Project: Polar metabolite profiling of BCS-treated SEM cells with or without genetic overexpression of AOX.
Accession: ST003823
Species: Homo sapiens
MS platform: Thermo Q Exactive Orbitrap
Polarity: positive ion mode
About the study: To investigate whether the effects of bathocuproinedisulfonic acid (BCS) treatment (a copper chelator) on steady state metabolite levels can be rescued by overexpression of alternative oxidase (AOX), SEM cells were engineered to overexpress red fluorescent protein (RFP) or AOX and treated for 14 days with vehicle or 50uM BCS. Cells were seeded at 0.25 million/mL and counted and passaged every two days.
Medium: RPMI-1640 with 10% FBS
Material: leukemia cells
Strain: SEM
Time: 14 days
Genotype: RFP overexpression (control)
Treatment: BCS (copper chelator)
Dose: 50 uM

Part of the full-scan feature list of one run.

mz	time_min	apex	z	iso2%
375.112	11.30	7.8e4	-	-
744.078	11.30	7.5e4	-	-
484.128	11.30	3.8e4	-	-
759.967	11.35	4.1e4	-	-
149.063	11.35	3.9e4	-	-
343.052	11.38	3.8e5	1	-
631.165	11.38	1.4e5	-	-
175.144	11.38	1.3e5	-	-
470.078	11.38	1.1e5	-	-
363.149	11.38	7.6e4	-	-
287.086	11.38	5.3e4	-	-
408.159	11.38	4.7e4	-	-
330.028	11.38	4.1e4	-	-
158.044	11.38	3.8e4	-	-
181.008	11.40	2.4e5	-	-
252.992	11.40	1.7e5	-	-
482.995	11.40	4.5e4	-	-
268.966	11.40	4.1e4	-	-
231.010	11.43	1.7e5	-	-
246.984	11.43	6.1e4	-	-
618.443	11.43	5.7e4	-	-
263.087	11.43	4.3e4	-	-
617.942	11.46	1.7e5	-	-
196.982	11.46	4.1e4	-	-
290.145	11.48	1.4e5	-	-
404.023	11.48	1.3e5	-	-
262.139	11.48	5.2e4	-	-
284.098	11.48	4.8e4	-	-
188.175	11.51	3.7e5	-	-
484.275	11.51	1.3e5	1	-
706.219	11.51	1.3e5	-	-
617.817	11.51	1.2e5	2	-
706.362	11.51	9.2e4	-	-
191.127	11.51	8.3e4	-	-
645.126	11.56	1.7e5	1	-
618.067	11.56	1.4e5	-	-
89.107	11.56	5.0e4	-	-
146.165	11.56	4.5e4	-	-
618.193	11.58	1.1e5	-	-
243.964	11.58	7.2e4	-	-
706.505	11.58	6.3e4	-	-
648.130	11.58	5.3e4	-	-
617.691	11.58	4.3e4	-	-
203.150	11.61	4.5e5	1	-
746.093	11.61	2.3e5	1	-
340.079	11.61	8.2e4	-	-
344.107	11.64	4.1e4	-	-
364.097	11.66	9.2e4	-	-
211.018	11.66	8.8e4	-	-
193.008	11.66	6.0e4	-	-
174.997	11.69	1.4e5	-	-
238.037	11.69	1.1e5	-	-
255.008	11.69	7.3e4	-	-
988.307	11.69	4.2e4	-	-
347.070	11.71	2.4e5	-	-
706.076	11.71	1.2e5	-	-
740.005	11.71	5.7e4	-	-
369.052	11.71	4.7e4	-	-
164.067	11.76	1.8e5	-	-
195.025	11.76	1.3e5	-	-
98.096	11.76	4.9e4	-	-
211.002	11.76	4.7e4	-	-
366.064	11.76	4.6e4	-	-
236.051	11.76	4.5e4	-	-
82.013	11.76	4.0e4	-	-
180.086	11.79	1.7e5	-	-
299.111	11.79	4.9e4	-	-
156.990	11.79	4.2e4	-	-
164.103	11.81	6.1e5	1	-
248.076	11.81	4.3e5	-	-
123.040	11.81	2.6e5	1	15
590.087	11.81	1.5e5	-	-
635.136	11.81	7.3e4	-	-
134.966	11.81	4.3e4	-	-
613.153	11.84	4.8e5	1	10
270.058	11.84	1.3e5	-	-
277.102	11.84	1.3e5	-	-
616.156	11.84	1.1e5	-	-
208.092	11.84	7.9e4	-	-
293.133	11.84	6.3e4	-	-
230.065	11.84	5.3e4	-	-
205.154	11.84	5.1e4	-	-
619.160	11.87	3.2e5	1	-
454.095	11.87	1.4e5	-	-
278.086	11.87	8.6e4	-	-
184.108	11.87	7.8e4	-	-
708.504	11.87	4.9e4	-	-
322.075	11.89	3.2e5	1	-
308.090	11.89	3.9e4	-	-
319.075	11.92	3.6e5	1	-
263.086	11.92	2.9e5	-	-
428.081	11.92	7.8e4	-	-
245.076	11.94	1.1e5	-	-
309.039	11.94	5.9e4	-	-
182.165	11.94	5.9e4	-	-
830.336	11.94	4.0e4	-	-
142.938	11.97	1.8e5	-	-
249.071	11.97	1.7e5	-	-
164.920	11.97	7.2e4	-	-
262.887	11.97	6.8e4	-	-
830.753	11.97	4.6e4	-	-
260.000	11.97	4.1e4	-	-
215.081	11.99	5.5e4	-	-
621.934	11.99	3.8e4	-	-
364.097	12.02	1.3e5	-	-
621.563	12.02	6.1e4	-	-
412.106	12.02	5.7e4	-	-
286.116	12.02	4.9e4	-	-
528.940	12.02	4.3e4	-	-
502.001	12.04	5.3e5	1	-
506.943	12.04	3.3e5	1	17
547.971	12.04	2.0e5	1	16
466.011	12.04	1.1e5	-	-
506.958	12.04	9.8e4	-	-
175.180	12.04	8.7e4	-	-
340.061	12.04	5.0e4	-	-
296.044	12.04	4.5e4	-	-
524.954	12.04	3.9e4	-	-
384.075	12.07	3.3e5	1	-
389.030	12.07	1.8e5	1	-
523.970	12.07	9.1e4	-	-
563.945	12.07	5.0e4	-	-
528.925	12.07	4.9e4	-	-
405.005	12.07	4.7e4	-	-
310.007	12.10	1.2e5	-	-
621.438	12.10	8.7e4	-	-
152.056	12.10	7.9e4	-	-
176.994	12.10	4.4e4	-	-
370.095	12.12	1.0e5	-	-
292.981	12.12	8.4e4	-	-
314.963	12.12	5.2e4	-	-
256.029	12.12	4.0e4	-	-
375.051	12.15	4.9e4	-	-
166.071	12.17	2.2e5	-	-
297.055	12.17	4.7e4	-	-
372.033	12.17	4.3e4	-	-
709.784	12.20	2.5e5	-	-
264.071	12.20	4.0e4	-	-
710.071	12.22	3.7e5	-	-
322.991	12.22	7.7e4	-	-
341.001	12.22	6.8e4	-	-
240.142	12.22	5.7e4	-	-
384.965	12.22	4.5e4	-	-
827.917	12.25	2.4e5	2	-
215.016	12.25	9.9e4	-	-
709.928	12.27	3.2e5	-	-
993.700	12.27	1.7e5	-	-
606.082	12.27	1.7e5	-	-
993.900	12.27	1.5e5	-	-
176.139	12.27	1.0e5	-	-
823.757	12.27	8.5e4	-	-
993.098	12.27	6.2e4	-	-
221.003	12.27	5.7e4	-	-
286.979	12.27	5.2e4	-	-
210.100	12.27	4.9e4	-	-
705.789	12.27	4.8e4	-	-
243.964	12.30	4.9e5	1	-
828.084	12.30	2.8e5	3	-
828.585	12.30	1.4e5	-	-
705.932	12.30	1.2e5	-	-
284.991	12.30	9.4e4	-	-
499.949	12.30	9.1e4	-	-
994.101	12.30	8.7e4	-	-
830.502	12.30	8.7e4	-	-
322.032	12.30	4.7e4	-	-
628.061	12.30	4.6e4	-	-
346.051	12.30	4.3e4	-	-
319.999	12.33	2.8e5	1	-
304.022	12.33	1.7e5	-	-
385.045	12.33	1.5e5	-	-
278.973	12.33	1.2e5	-	-
259.938	12.33	9.5e4	-	-
483.971	12.33	8.5e4	-	-
271.005	12.33	8.1e4	-	-
464.938	12.33	7.3e4	-	-
387.041	12.33	6.2e4	-	-
292.988	12.33	5.3e4	-	-
988.307	12.33	4.8e4	-	-
361.026	12.33	3.8e4	-	-
483.990	12.35	3.7e5	-	-
189.159	12.35	3.6e5	1	-
993.299	12.35	1.1e5	1	-
710.500	12.35	8.8e4	-	-
830.919	12.35	5.3e4	-	-
206.055	12.35	4.4e4	-	-
353.001	12.35	3.9e4	-	-
823.924	12.38	6.4e4	-	-
710.643	12.38	5.3e4	-	-
477.966	12.38	4.5e4	-	-
383.020	12.38	4.4e4	-	-
296.984	12.38	4.1e4	-	-
505.957	12.40	1.8e5	-	-
88.039	12.40	6.5e4	-	-
988.106	12.40	4.7e4	-	-
364.201	12.40	4.7e4	-	-
313.174	12.40	3.9e4	-	-
828.251	12.43	3.2e5	-	-
827.750	12.43	9.0e4	-	-
830.585	12.43	7.4e4	-	-
830.419	12.43	6.9e4	-	-
